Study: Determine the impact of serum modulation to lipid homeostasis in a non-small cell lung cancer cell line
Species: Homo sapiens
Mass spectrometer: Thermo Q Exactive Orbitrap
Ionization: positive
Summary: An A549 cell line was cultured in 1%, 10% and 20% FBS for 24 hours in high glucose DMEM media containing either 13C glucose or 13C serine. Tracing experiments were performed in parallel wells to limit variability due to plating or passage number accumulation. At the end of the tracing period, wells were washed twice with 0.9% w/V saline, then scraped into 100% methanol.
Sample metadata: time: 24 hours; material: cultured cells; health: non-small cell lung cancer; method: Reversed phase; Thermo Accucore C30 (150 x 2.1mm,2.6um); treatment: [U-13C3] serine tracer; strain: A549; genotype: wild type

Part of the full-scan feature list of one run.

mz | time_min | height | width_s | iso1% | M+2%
724.681 | 22.61 | 4.2e5 | 9 | 58 | -
729.636 | 22.62 | 1.5e5 | 6 | 45 | -
1072.831 | 22.62 | 9.7e4 | 6 | 65 | -
698.665 | 22.64 | 3.6e5 | 7 | 45 | -
559.557 | 22.64 | 1.1e5 | 19 | - | -
703.620 | 22.64 | 1.1e5 | 7 | - | -
866.780 | 22.65 | 1.1e5 | 13 | 60 | -
337.074 | 22.66 | 9.2e4 | 144 | - | -
511.490 | 22.66 | 9.1e4 | 136 | - | -
965.698 | 22.71 | 1.5e5 | 6 | 56 | -
589.602 | 22.71 | 1.5e5 | 31 | 55 | -
298.082 | 22.71 | 1.2e5 | 302 | - | -
960.790 | 22.71 | 1.1e5 | 16 | - | -
949.724 | 22.72 | 4.8e5 | 6 | 62 | -
1001.755 | 22.73 | 7.0e5 | 6 | 74 | -
958.785 | 22.73 | 3.4e5 | 17 | - | -
1017.729 | 22.73 | 2.6e5 | 6 | 63 | 33
1378.325 | 22.73 | 9.6e4 | 51 | - | -
413.120 | 22.73 | 9.1e4 | 25 | - | -
538.287 | 22.73 | 8.9e4 | 62 | - | -
1025.835 | 22.73 | 1.3e5 | 6 | - | -
874.930 | 22.73 | 1.2e5 | 9 | - | -
391.284 | 22.73 | 9.0e4 | 169 | - | -
991.714 | 22.74 | 3.2e5 | 8 | 80 | 30
857.741 | 22.74 | 1.4e5 | 13 | - | -
602.589 | 22.75 | 1.1e5 | 102 | - | -
322.176 | 22.75 | 9.2e4 | 6 | - | -
763.414 | 22.75 | 8.9e4 | 46 | - | -
813.769 | 22.76 | 7.1e5 | 6 | 51 | 18
806.667 | 22.76 | 5.9e5 | 6 | 54 | -
875.729 | 22.76 | 2.9e5 | 18 | 32 | -
784.732 | 22.77 | 7.3e5 | 6 | - | -
500.471 | 22.77 | 3.3e5 | 6 | 38 | -
856.738 | 22.77 | 2.5e5 | 9 | - | -
789.687 | 22.78 | 1.1e5 | 5 | - | -
848.514 | 22.78 | 9.3e4 | 30 | - | -
874.725 | 22.79 | 5.1e5 | 30 | - | -
941.698 | 22.79 | 4.2e5 | 13 | 70 | -
1314.313 | 22.79 | 1.4e5 | 20 | - | -
520.395 | 22.79 | 1.1e5 | 21 | - | -
1228.298 | 22.79 | 1.0e5 | 35 | - | -
1292.311 | 22.79 | 9.6e4 | 14 | - | -
889.786 | 22.79 | 9.5e4 | 5 | - | -
915.683 | 22.80 | 6.0e5 | 9 | 65 | -
908.747 | 22.81 | 2.6e5 | 5 | 74 | -
549.487 | 22.81 | 1.7e5 | 9 | 42 | -
901.646 | 22.81 | 1.6e5 | 6 | 81 | -
523.471 | 22.81 | 1.2e5 | 13 | - | -
910.256 | 22.81 | 1.1e5 | 34 | - | -
518.497 | 22.81 | 9.8e4 | 113 | - | -
943.705 | 22.82 | 9.4e4 | 12 | - | -
849.633 | 22.82 | 8.7e4 | 13 | - | -
780.707 | 22.83 | 3.1e5 | 11 | 62 | -
889.667 | 22.83 | 2.5e5 | 7 | 58 | -
1043.745 | 22.84 | 1.2e5 | 4 | - | -
453.238 | 22.84 | 1.1e5 | 8 | - | -
982.784 | 22.84 | 9.1e4 | 5 | 79 | -
806.722 | 22.85 | 4.3e5 | 13 | 68 | -
984.800 | 22.85 | 3.7e5 | 10 | 68 | -
1027.770 | 22.85 | 2.7e5 | 6 | 82 | 37
754.691 | 22.85 | 2.6e5 | 17 | 61 | -
1049.834 | 22.85 | 1.7e5 | 10 | 66 | -
959.788 | 22.87 | 2.3e5 | 17 | - | -
1001.755 | 22.89 | 4.9e5 | 6 | 74 | -
1048.831 | 22.89 | 2.1e5 | 11 | - | -
1017.728 | 22.89 | 2.0e5 | 6 | - | -
550.592 | 22.89 | 1.1e5 | 5 | - | -
322.176 | 22.89 | 1.1e5 | 6 | - | -
832.738 | 22.90 | 3.4e5 | 18 | 74 | 26
986.807 | 22.90 | 1.3e5 | 12 | - | -
951.802 | 22.90 | 1.2e5 | 6 | - | -
572.306 | 22.90 | 9.0e4 | 27 | - | -
708.722 | 22.91 | 9.0e4 | 6 | - | -
483.459 | 22.91 | 8.9e4 | 160 | - | -
752.747 | 22.92 | 9.3e4 | 7 | - | -
951.740 | 22.94 | 7.3e5 | 13 | 71 | -
967.714 | 22.94 | 2.2e5 | 14 | 67 | 37
369.428 | 22.94 | 9.4e4 | 13 | - | -
770.722 | 22.97 | 4.8e5 | 6 | 54 | -
1010.815 | 22.98 | 1.2e5 | 21 | 66 | -
1019.745 | 22.98 | 9.7e4 | 6 | - | -
977.756 | 22.99 | 7.2e5 | 10 | 66 | -
551.482 | 22.99 | 9.1e4 | 35 | - | -
1005.777 | 22.99 | 9.0e4 | 6 | - | -
849.693 | 23.02 | 3.1e5 | 6 | - | -
951.821 | 23.02 | 1.1e5 | 5 | - | -
652.186 | 23.02 | 1.0e5 | 116 | - | -
464.130 | 23.03 | 8.8e4 | 3 | - | -
917.699 | 23.05 | 3.9e5 | 17 | 63 | 34
904.734 | 23.05 | 1.1e5 | 17 | - | -
318.190 | 23.05 | 8.8e4 | 6 | - | -
850.696 | 23.06 | 1.6e5 | 8 | - | -
891.683 | 23.07 | 2.7e5 | 9 | 59 | -
940.743 | 23.07 | 1.8e5 | 8 | - | -
557.409 | 23.07 | 1.2e5 | 84 | - | -
661.660 | 23.07 | 1.1e5 | 13 | - | -
762.603 | 23.09 | 4.9e5 | 13 | 48 | -
939.740 | 23.10 | 2.7e5 | 8 | - | -
1030.790 | 23.10 | 1.4e5 | 6 | - | -
511.490 | 23.10 | 9.1e4 | 21 | - | -
398.149 | 23.10 | 8.9e4 | 20 | - | -
586.336 | 23.10 | 8.9e4 | 136 | - | -
630.333 | 23.11 | 1.3e5 | 6 | - | -
913.724 | 23.12 | 4.1e5 | 6 | 58 | -
955.713 | 23.12 | 9.2e4 | 7 | - | -
578.437 | 23.12 | 8.8e4 | 14 | - | -
357.066 | 23.13 | 1.0e5 | 239 | - | -
1003.771 | 23.14 | 7.2e5 | 7 | 74 | 28
841.668 | 23.14 | 2.6e5 | 13 | 59 | -
815.652 | 23.14 | 1.9e5 | 9 | - | -
521.455 | 23.14 | 1.8e5 | 10 | 41 | -
929.700 | 23.14 | 1.1e5 | 6 | 76 | -
1019.745 | 23.15 | 2.5e5 | 6 | 73 | -
826.727 | 23.15 | 1.7e5 | 5 | 53 | -
901.744 | 23.15 | 1.2e5 | 3 | - | -
450.232 | 23.15 | 1.1e5 | 82 | - | -
369.351 | 23.16 | 1.3e5 | 15 | - | -
495.440 | 23.16 | 1.1e5 | 8 | - | -
887.708 | 23.16 | 1.1e5 | 5 | - | -
549.487 | 23.17 | 4.0e5 | 13 | 36 | -
575.502 | 23.17 | 2.5e5 | 14 | 48 | -
993.730 | 23.17 | 2.4e5 | 7 | 82 | -
547.471 | 23.17 | 1.5e5 | 13 | - | -
977.835 | 23.17 | 1.1e5 | 6 | - | -
896.296 | 23.17 | 9.4e4 | 36 | - | -
253.195 | 23.17 | 9.1e4 | 146 | - | -
996.800 | 23.18 | 5.9e5 | 7 | - | -
523.471 | 23.18 | 2.0e5 | 10 | 40 | -
816.655 | 23.18 | 1.1e5 | 10 | - | -
943.714 | 23.19 | 3.6e5 | 18 | 67 | 24
773.662 | 23.19 | 3.5e5 | 7 | 52 | -
849.766 | 23.19 | 2.1e5 | 15 | - | -
1292.310 | 23.19 | 9.0e4 | 4 | - | -
858.754 | 23.21 | 4.8e5 | 18 | 57 | -
1057.295 | 23.21 | 2.4e5 | 10 | 41 | -
1055.795 | 23.21 | 2.3e5 | 5 | 76 | -
910.257 | 23.21 | 1.0e5 | 29 | - | -
925.795 | 23.22 | 6.1e5 | 17 | 22 | -
867.684 | 23.22 | 2.0e5 | 16 | 61 | -
900.780 | 23.22 | 1.2e5 | 16 | - | -
1030.791 | 23.26 | 1.5e5 | 13 | - | -
1027.842 | 23.27 | 2.1e5 | 20 | - | -
810.754 | 23.27 | 1.2e5 | 12 | - | -
484.348 | 23.27 | 1.0e5 | 24 | - | -
894.811 | 23.27 | 9.7e4 | 10 | - | -
464.130 | 23.27 | 8.8e4 | 12 | - | -
1076.862 | 23.28 | 9.8e4 | 11 | - | -
1029.787 | 23.29 | 2.1e5 | 8 | - | -
757.667 | 23.29 | 1.2e5 | 7 | - | -
561.559 | 23.29 | 9.4e4 | 15 | - | -
301.179 | 23.30 | 1.1e5 | 237 | - | -
752.712 | 23.32 | 4.4e5 | 6 | 52 | -
727.700 | 23.33 | 1.8e5 | 8 | - | -
731.651 | 23.34 | 1.0e5 | 6 | - | -
1228.296 | 23.35 | 9.7e4 | 5 | - | -
283.169 | 23.35 | 9.4e4 | 200 | - | -
787.678 | 23.35 | 9.4e4 | 4 | - | -
986.816 | 23.36 | 5.4e5 | 9 | 69 | -
726.696 | 23.36 | 3.9e5 | 7 | - | -
1092.305 | 23.36 | 2.5e5 | 6 | 125 | -
889.725 | 23.37 | 1.5e5 | 11 | - | -
960.800 | 23.38 | 6.2e5 | 7 | 66 | -
915.740 | 23.38 | 3.2e5 | 8 | 58 | -
1005.786 | 23.40 | 4.1e5 | 6 | - | -
1091.803 | 23.40 | 1.2e5 | 6 | - | -
271.205 | 23.40 | 1.1e5 | 128 | - | -
912.792 | 23.41 | 5.7e5 | 9 | - | -
977.755 | 23.41 | 2.5e5 | 7 | 73 | -
603.534 | 23.41 | 2.3e5 | 8 | 48 | -
901.746 | 23.41 | 1.3e5 | 6 | - | -
1100.273 | 23.41 | 1.3e5 | 157 | - | -
1164.286 | 23.41 | 1.2e5 | 83 | - | -
778.230 | 23.41 | 1.2e5 | 60 | - | -
607.456 | 23.41 | 1.0e5 | 7 | - | -
556.297 | 23.41 | 1.0e5 | 187 | - | -
1007.793 | 23.41 | 1.0e5 | 5 | - | -
896.296 | 23.41 | 9.2e4 | 10 | - | -
984.274 | 23.41 | 8.9e4 | 6 | - | -
890.728 | 23.41 | 8.8e4 | 6 | - | -
977.830 | 23.42 | 6.9e5 | 8 | 32 | -
356.068 | 23.42 | 1.7e5 | 34 | - | -
1053.856 | 23.42 | 1.3e5 | 11 | - | -
1280.350 | 23.42 | 1.2e5 | 21 | - | -
1021.760 | 23.42 | 1.1e5 | 6 | 68 | -
511.490 | 23.42 | 1.1e5 | 36 | - | -
1250.300 | 23.42 | 1.0e5 | 14 | - | -
804.488 | 23.42 | 9.9e4 | 92 | - | -
993.727 | 23.42 | 9.2e4 | 5 | - | -
979.771 | 23.43 | 5.8e5 | 18 | 73 | -
649.517 | 23.43 | 2.2e5 | 7 | 54 | -
848.629 | 23.43 | 1.9e5 | 69 | 51 | -
388.393 | 23.43 | 1.7e5 | 717 | - | -
828.742 | 23.43 | 1.6e5 | 4 | - | -
836.236 | 23.43 | 1.5e5 | 13 | - | -
928.772 | 23.43 | 1.4e5 | 3 | - | -
1012.718 | 23.43 | 1.2e5 | 5 | - | -
852.248 | 23.43 | 1.2e5 | 14 | - | -
758.568 | 23.43 | 1.0e5 | 13 | - | -
788.572 | 23.43 | 9.7e4 | 47 | - | -
985.696 | 23.44 | 1.6e5 | 7 | - | -
604.347 | 23.44 | 1.6e5 | 60 | - | -
995.747 | 23.44 | 1.6e5 | 18 | 72 | -
905.759 | 23.44 | 1.4e5 | 6 | 86 | -
588.316 | 23.44 | 1.0e5 | 101 | - | -
332.330 | 23.44 | 9.4e4 | 55 | - | -
516.291 | 23.44 | 9.2e4 | 50 | - | -
453.238 | 23.44 | 9.1e4 | 5 | - | -
839.708 | 23.45 | 3.2e5 | 13 | 64 | -
398.149 | 23.45 | 1.2e5 | 10 | - | -
1006.878 | 23.45 | 1.1e5 | 6 | 87 | -
875.729 | 23.45 | 9.9e4 | 18 | - | -
683.599 | 23.46 | 2.4e5 | 8 | - | -
705.581 | 23.46 | 1.2e5 | 6 | - | -
499.366 | 23.46 | 1.1e5 | 67 | - | -
322.185 | 23.46 | 9.7e4 | 25 | - | -
670.241 | 23.46 | 9.4e4 | 32 | - | -
577.517 | 23.47 | 5.8e5 | 8 | 40 | -
862.775 | 23.47 | 3.8e5 | 16 | - | -
629.194 | 23.47 | 3.2e5 | 870 | - | -
382.279 | 23.47 | 2.5e5 | 910 | - | -
623.502 | 23.47 | 2.5e5 | 7 | 48 | -
866.728 | 23.47 | 1.5e5 | 15 | - | -
986.702 | 23.47 | 1.4e5 | 3 | - | -
617.633 | 23.47 | 1.3e5 | 27 | - | -
365.105 | 23.47 | 1.1e5 | 83 | - | -
906.671 | 23.47 | 1.1e5 | 26 | - | -
1378.324 | 23.47 | 1.1e5 | 45 | - | -
226.042 | 23.47 | 9.9e4 | 9 | - | -
538.286 | 23.47 | 9.6e4 | 14 | - | -
954.788 | 23.48 | 3.4e5 | 6 | 80 | 27
738.602 | 23.48 | 2.8e5 | 8 | 57 | -
965.830 | 23.48 | 9.9e4 | 3 | - | -
482.153 | 23.48 | 9.2e4 | 10 | - | -
551.502 | 23.48 | 2.7e5 | 7 | 45 | -
630.331 | 23.48 | 1.6e5 | 56 | - | -
1012.831 | 23.48 | 1.5e5 | 22 | 76 | -
465.216 | 23.48 | 1.3e5 | 166 | - | -
688.586 | 23.48 | 1.2e5 | 6 | - | -
894.704 | 23.48 | 1.0e5 | 21 | - | -
397.236 | 23.48 | 1.0e5 | 40 | - | -
917.699 | 23.49 | 6.2e5 | 7 | 66 | -
834.698 | 23.49 | 5.3e5 | 6 | 52 | 17
360.362 | 23.49 | 1.2e5 | 61 | - | -
815.700 | 23.49 | 1.1e5 | 24 | - | -
484.348 | 23.49 | 1.0e5 | 300 | - | -
892.541 | 23.49 | 9.2e4 | 17 | - | -
841.800 | 23.50 | 6.2e5 | 6 | 55 | 18
556.534 | 23.50 | 3.4e5 | 6 | 33 | -
875.779 | 23.50 | 2.4e5 | 19 | - | -
764.618 | 23.50 | 2.0e5 | 18 | - | -
1314.313 | 23.50 | 1.3e5 | 15 | - | -
470.259 | 23.50 | 1.2e5 | 830 | - | -
549.415 | 23.50 | 1.0e5 | 5 | - | -
250.037 | 23.51 | 9.5e4 | 24 | - | -
760.462 | 23.51 | 9.4e4 | 10 | - | -
999.288 | 23.51 | 8.7e4 | 19 | - | -
787.678 | 23.52 | 1.3e5 | 6 | 68 | -
497.259 | 23.52 | 1.3e5 | 77 | - | -
1133.309 | 23.52 | 1.2e5 | 3 | - | -
1129.314 | 23.53 | 4.9e5 | 10 | 79 | -
396.295 | 23.53 | 3.3e5 | 985 | - | -
556.441 | 23.53 | 1.5e5 | 29 | - | -
520.395 | 23.53 | 1.1e5 | 7 | - | -
848.514 | 23.53 | 1.1e5 | 39 | - | -
765.621 | 23.54 | 1.2e5 | 17 | - | -
530.311 | 23.54 | 1.0e5 | 84 | - | -
867.683 | 23.54 | 9.4e4 | 5 | - | -
839.786 | 23.55 | 1.4e5 | 7 | - | -
763.414 | 23.55 | 9.5e4 | 10 | - | -
865.724 | 23.56 | 2.5e5 | 16 | - | -
1128.814 | 23.56 | 2.2e5 | 7 | - | -
1031.802 | 23.56 | 2.1e5 | 14 | 70 | -
1132.313 | 23.56 | 1.4e5 | 18 | - | -
541.290 | 23.56 | 1.2e5 | 42 | - | -
644.492 | 23.56 | 1.0e5 | 7 | - | -
718.385 | 23.56 | 8.8e4 | 6 | - | -
555.176 | 23.57 | 2.9e5 | 917 | - | -
1021.760 | 23.57 | 1.1e5 | 11 | - | -
1005.787 | 23.60 | 3.4e5 | 10 | 80 | -
591.225 | 23.60 | 9.7e4 | 13 | - | -
788.571 | 23.60 | 8.8e4 | 6 | - | -
988.831 | 23.61 | 4.4e5 | 20 | - | -
824.769 | 23.61 | 1.6e5 | 10 | - | -
1057.817 | 23.62 | 9.4e4 | 6 | - | -
551.482 | 23.63 | 1.0e5 | 13 | - | -
825.773 | 23.65 | 9.7e4 | 9 | - | -
587.310 | 23.65 | 8.7e4 | 12 | - | -
1055.872 | 23.66 | 9.4e4 | 8 | - | -
538.286 | 23.66 | 8.8e4 | 8 | - | -
596.290 | 23.66 | 8.8e4 | 5 | - | -
630.621 | 23.66 | 8.7e4 | 25 | - | -
357.146 | 23.67 | 1.0e5 | 169 | - | -
849.633 | 23.67 | 8.8e4 | 3 | - | -
425.310 | 23.67 | 8.8e4 | 16 | - | -
972.749 | 23.68 | 3.8e5 | 8 | 41 | -
799.758 | 23.68 | 1.4e5 | 6 | - | -
948.738 | 23.68 | 1.0e5 | 6 | - | -
556.296 | 23.68 | 8.8e4 | 17 | - | -
587.273 | 23.70 | 2.2e5 | 863 | - | -
651.533 | 23.70 | 1.7e5 | 7 | - | -
958.780 | 23.70 | 1.3e5 | 7 | - | -
980.852 | 23.70 | 1.3e5 | 10 | - | -
516.291 | 23.70 | 1.0e5 | 22 | - | -
538.508 | 23.70 | 9.4e4 | 15 | - | -
446.118 | 23.71 | 1.0e5 | 10 | - | -
311.163 | 23.71 | 8.9e4 | 10 | - | -
891.739 | 23.72 | 1.9e5 | 9 | 67 | -
714.602 | 23.72 | 1.4e5 | 5 | - | -
1165.322 | 23.72 | 1.4e5 | 6 | 217 | -
967.770 | 23.72 | 1.2e5 | 20 | - | -
625.518 | 23.73 | 2.2e5 | 9 | - | -
893.697 | 23.73 | 1.7e5 | 7 | 70 | -
987.714 | 23.73 | 1.2e5 | 5 | - | -
1292.310 | 23.73 | 1.0e5 | 12 | - | -
682.485 | 23.73 | 9.3e4 | 16 | - | -
919.714 | 23.73 | 5.9e5 | 10 | 63 | -
956.805 | 23.73 | 3.7e5 | 7 | 85 | 41
947.734 | 23.73 | 2.6e5 | 8 | - | -
907.772 | 23.73 | 1.3e5 | 7 | 73 | -
804.488 | 23.73 | 1.0e5 | 22 | - | -
688.586 | 23.73 | 9.4e4 | 7 | - | -
902.796 | 23.74 | 1.5e5 | 8 | - | -
610.595 | 23.74 | 1.0e5 | 157 | - | -
341.304 | 23.74 | 9.3e4 | 15 | - | -
1014.846 | 23.75 | 2.5e5 | 10 | 73 | 37
790.634 | 23.75 | 1.2e5 | 14 | - | -
240.231 | 23.75 | 1.1e5 | 20 | - | -
626.521 | 23.75 | 9.4e4 | 8 | - | -
998.287 | 23.75 | 9.2e4 | 29 | - | -
1078.878 | 23.76 | 3.3e5 | 7 | 80 | 42
921.719 | 23.76 | 1.5e5 | 9 | - | -
322.176 | 23.76 | 9.8e4 | 25 | - | -
558.421 | 23.77 | 7.1e5 | 1150 | - | -
603.534 | 23.77 | 4.2e5 | 11 | 48 | -
576.505 | 23.77 | 2.9e5 | 13 | - | -
852.781 | 23.77 | 2.6e5 | 12 | - | -
878.800 | 23.77 | 2.1e5 | 5 | - | -
300.061 | 23.77 | 1.3e5 | 188 | - | -
596.289 | 23.77 | 9.5e4 | 10 | - | -
528.373 | 23.77 | 9.1e4 | 11 | - | -
928.772 | 23.78 | 1.2e5 | 23 | - | -
788.573 | 23.78 | 1.1e5 | 5 | - | -
313.179 | 23.78 | 9.8e4 | 60 | - | -
716.435 | 23.78 | 8.9e4 | 15 | - | -
450.232 | 23.79 | 9.2e4 | 7 | - | -
989.834 | 23.80 | 3.3e5 | 9 | 44 | -
997.761 | 23.80 | 2.2e5 | 9 | - | -
941.754 | 23.80 | 2.1e5 | 8 | 91 | -
892.744 | 23.80 | 1.0e5 | 10 | - | -
575.502 | 23.81 | 7.3e5 | 14 | - | -
525.274 | 23.81 | 2.6e5 | 710 | - | -
556.173 | 23.81 | 2.3e5 | 857 | - | -
878.802 | 23.81 | 1.7e5 | 13 | - | -
332.330 | 23.81 | 9.2e4 | 15 | - | -
911.683 | 23.82 | 1.3e5 | 11 | 84 | -
453.238 | 23.82 | 1.1e5 | 13 | - | -
1378.326 | 23.82 | 8.9e4 | 4 | - | -
772.394 | 23.82 | 8.8e4 | 5 | - | -
843.683 | 23.83 | 7.7e5 | 8 | 50 | 12
906.790 | 23.83 | 1.2e5 | 15 | - | -
926.267 | 23.83 | 1.1e5 | 8 | - | -
906.846 | 23.83 | 1.1e5 | 4 | - | -
586.336 | 23.83 | 1.0e5 | 18 | - | -
932.863 | 23.83 | 9.5e4 | 5 | - | -
998.765 | 23.84 | 1.7e5 | 12 | - | -
344.225 | 23.84 | 1.5e5 | 113 | - | -
958.779 | 23.84 | 1.3e5 | 9 | - | -
902.757 | 23.84 | 1.2e5 | 18 | - | -
1206.831 | 23.85 | 1.3e5 | 6 | - | -
324.237 | 23.85 | 1.0e5 | 47 | - | -
880.774 | 23.86 | 3.2e5 | 11 | 56 | -
917.756 | 23.86 | 2.3e5 | 22 | 63 | -
523.471 | 23.87 | 5.8e5 | 9 | 36 | -
817.667 | 23.87 | 2.4e5 | 7 | 44 | -
915.810 | 23.87 | 1.7e5 | 12 | - | -
481.156 | 23.87 | 1.7e5 | 35 | - | -
889.794 | 23.87 | 1.4e5 | 16 | - | -
915.741 | 23.87 | 1.2e5 | 5 | - | -
718.384 | 23.87 | 1.0e5 | 10 | - | -
760.462 | 23.87 | 9.4e4 | 15 | - | -
587.310 | 23.87 | 9.1e4 | 10 | - | -
557.408 | 23.87 | 9.1e4 | 25 | - | -
1203.333 | 23.88 | 7.3e5 | 7 | 81 | -
971.745 | 23.88 | 5.8e5 | 9 | - | -
551.503 | 23.88 | 5.0e5 | 10 | 36 | -
1202.332 | 23.88 | 3.3e5 | 10 | 93 | -
854.759 | 23.88 | 2.4e5 | 7 | 71 | -
601.518 | 23.88 | 2.3e5 | 9 | - | -
522.204 | 23.88 | 1.5e5 | 665 | - | -
651.532 | 23.88 | 1.3e5 | 4 | - | -
910.256 | 23.88 | 1.2e5 | 28 | - | -
982.821 | 23.88 | 1.1e5 | 5 | - | -
251.149 | 23.88 | 8.9e4 | 17 | - | -
973.750 | 23.89 | 1.7e5 | 7 | - | -
1207.329 | 23.89 | 1.3e5 | 6 | - | -
1292.313 | 23.89 | 1.1e5 | 3 | - | -
499.366 | 23.89 | 8.9e4 | 5 | - | -
895.714 | 23.90 | 5.0e5 | 18 | 58 | -
714.601 | 23.90 | 1.5e5 | 7 | - | -
924.269 | 23.90 | 1.1e5 | 130 | - | -
